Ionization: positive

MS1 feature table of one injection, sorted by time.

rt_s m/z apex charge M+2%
164 682.009 1.9e3 3 -
164 218.151 7.4e3 - -
164 622.797 4.4e3 1 -
164 256.954 3.3e3 - -
164 491.932 2.7e3 3 -
164 623.307 2.7e3 2 -
164 592.281 2.0e3 2 -
165 478.488 6.5e3 - -
165 249.915 2.3e3 - -
165 478.237 5.9e3 2 -
165 637.313 3.4e3 3 -
165 600.871 2.1e3 - -
165 400.586 7.7e3 3 -
165 538.782 6.2e3 - -
165 415.253 5.9e3 - -
165 538.532 4.7e3 2 -
165 236.992 3.2e3 - -
166 365.861 3.3e3 - -
166 548.289 3.0e3 2 -
166 195.962 2.8e3 - -
166 300.699 6.7e3 - -
166 360.238 5.1e3 - -
166 263.138 4.4e3 - -
166 365.867 3.8e3 - -
166 145.000 3.3e3 - -
166 418.556 3.0e3 3 -
166 343.542 2.0e3 - -
166 576.803 1.9e3 - -
166 627.332 1.9e3 - -
166 384.870 2.7e3 3 -
166 254.138 2.1e3 - -
166 385.900 2.1e3 - -
166 305.180 1.9e3 - -
167 255.006 2.2e3 - -
167 428.175 2.0e3 - -
167 248.223 1.1e4 - -
167 397.225 4.7e3 2 -
167 294.863 2.8e3 3 -
167 258.130 2.6e3 - -
167 441.787 8.2e3 2 -
167 882.568 4.1e3 1 -
167 282.903 4.1e3 - -
167 249.915 2.4e3 - -
168 271.920 3.3e3 - -
168 302.926 3.0e3 - -
168 245.138 2.4e3 - -
168 282.907 4.5e3 - -
168 555.363 3.0e3 - -
168 590.033 2.5e3 2 -
168 195.957 2.5e3 - -
168 583.377 2.4e3 2 -
168 258.979 2.2e3 - -
168 258.133 2.6e3 - -
168 589.782 2.2e3 2 -
168 256.191 2.0e3 - -
168 446.236 1.9e3 - -
169 186.035 3.4e3 - -
169 275.987 2.1e3 - -
169 299.898 2.1e3 - -
170 124.086 2.5e3 - -
170 240.965 2.4e3 - -
170 236.073 3.3e3 - -
170 526.788 2.1e3 2 -
170 481.263 9.3e3 1 -
170 459.281 2.5e3 - -
171 595.778 2.4e3 2 -
171 257.161 8.5e3 - -
171 124.040 2.5e3 - -
171 307.932 2.2e3 - -
171 278.027 2.1e3 - -
172 163.057 1.9e3 - -
172 259.977 1.8e3 - -
172 554.264 2.8e3 3 -
172 598.811 2.5e3 2 -
172 500.188 2.1e3 - -
172 565.604 8.9e3 3 -
172 220.023 3.8e3 - -
172 594.615 3.3e3 3 -
172 263.928 2.3e3 - -
172 255.010 2.2e3 - -
172 961.420 1.9e3 - -
173 393.953 5.7e3 - -
173 785.391 5.4e3 2 -
173 536.581 5.1e3 3 -
173 402.689 4.6e3 - -
173 474.910 3.9e3 - -
173 402.939 3.6e3 - -
173 258.130 2.8e3 - -
173 550.764 1.9e3 2 -
173 360.186 8.6e3 - -
173 539.778 8.2e3 2 -
173 531.793 3.9e3 2 -
173 886.525 2.6e3 - -
173 558.748 2.0e3 2 -
173 360.852 1.9e3 - -
174 282.907 4.2e3 - -
174 256.954 3.3e3 - -
174 637.868 2.4e3 2 -
174 216.083 2.2e3 - -
174 525.287 5.4e3 - -
